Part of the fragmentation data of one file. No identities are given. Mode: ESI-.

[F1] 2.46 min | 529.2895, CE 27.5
61.9883 , 100; 68.8575 , 5; 68.9322 , 5; 68.9689 , 6

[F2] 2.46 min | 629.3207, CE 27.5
61.9883 , 100; 68.8128 , 5; 68.9851 , 6

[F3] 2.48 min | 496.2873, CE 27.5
61.9883 , 100; 68.8340 , 7; 68.9962 , 9

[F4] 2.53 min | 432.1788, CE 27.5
69.0345 , 23; 191.1079 , 20; 217.1231 , 29; 235.1340 , 100

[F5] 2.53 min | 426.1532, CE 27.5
125.0971 , 50; 195.1024 , 100

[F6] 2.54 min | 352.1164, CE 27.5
111.0816 , 20; 155.0714 , 100

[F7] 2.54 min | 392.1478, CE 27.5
69.0345 , 15; 151.1130 , 23; 177.0919 , 39; 195.1026 , 100

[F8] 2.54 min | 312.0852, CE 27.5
59.0138 , 20; 115.0401 , 100

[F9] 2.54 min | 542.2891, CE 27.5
303.2333 , 100

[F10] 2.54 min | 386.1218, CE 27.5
155.0714 , 100

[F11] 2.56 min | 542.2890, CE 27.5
303.2314 , 100

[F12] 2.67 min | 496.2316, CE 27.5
61.9883 , 95; 152.9959 , 100

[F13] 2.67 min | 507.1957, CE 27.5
61.9883 , 100; 68.9004 , 11; 69.0364 , 10; 98.3343 , 11

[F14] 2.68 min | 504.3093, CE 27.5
68.8233 , 14; 279.2328 , 100

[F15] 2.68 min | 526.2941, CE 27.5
329.2479 , 100

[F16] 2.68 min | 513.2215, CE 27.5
61.9883 , 100; 98.3353 , 12

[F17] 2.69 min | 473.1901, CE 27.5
61.9883 , 100; 68.8886 , 10

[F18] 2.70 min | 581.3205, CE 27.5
61.9883 , 100; 98.3358 , 2; 279.2346 , 3

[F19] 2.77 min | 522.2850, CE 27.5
61.9883 , 100; 68.8495 , 42

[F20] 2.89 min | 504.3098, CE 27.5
68.9534 , 18; 279.2329 , 100

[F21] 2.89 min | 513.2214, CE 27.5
61.9883 , 100; 68.7903 , 18

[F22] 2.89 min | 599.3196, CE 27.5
68.8484 , 100

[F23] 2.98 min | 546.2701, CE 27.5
68.8812 , 100

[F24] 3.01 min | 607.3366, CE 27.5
61.9883 , 100; 68.9994 , 29

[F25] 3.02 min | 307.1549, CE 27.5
97.0660 , 40; 307.1550 , 100

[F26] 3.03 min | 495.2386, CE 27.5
83.0138 , 100

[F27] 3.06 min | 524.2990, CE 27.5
68.8775 , 67; 152.9961 , 100

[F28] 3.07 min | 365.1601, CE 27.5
307.1552 , 100

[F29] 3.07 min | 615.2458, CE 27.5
68.9033 , 100

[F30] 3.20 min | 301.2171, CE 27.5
199.8510 , 100; 200.8508 , 17; 257.2279 , 9; 301.2177 , 19

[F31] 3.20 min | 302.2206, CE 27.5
200.8510 , 100

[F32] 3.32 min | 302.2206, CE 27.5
199.8508 , 58; 200.8514 , 100

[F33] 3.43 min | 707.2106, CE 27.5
61.9883 , 67; 146.9658 , 100

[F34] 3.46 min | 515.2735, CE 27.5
61.9882 , 37; 69.0461 , 24; 255.2326 , 100

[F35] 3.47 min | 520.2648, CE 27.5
68.8841 , 32; 68.9732 , 29; 255.2330 , 100; 281.2483 , 64; 452.2783 , 31

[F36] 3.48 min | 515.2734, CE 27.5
61.9882 , 29; 68.8483 , 27; 255.2330 , 100; 452.2791 , 28

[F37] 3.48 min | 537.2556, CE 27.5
61.9883 , 38; 101.0244 , 47; 102.0278 , 8; 196.0378 , 10; 255.2329 , 100;
256.2365 , 10; 452.2785 , 16

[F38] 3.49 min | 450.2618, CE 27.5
68.8347 , 32; 255.2329 , 100

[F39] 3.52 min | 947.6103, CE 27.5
68.9988 , 18; 255.2327 , 100; 452.2782 , 66

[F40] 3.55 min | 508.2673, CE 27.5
61.9882 , 69; 255.2318 , 100
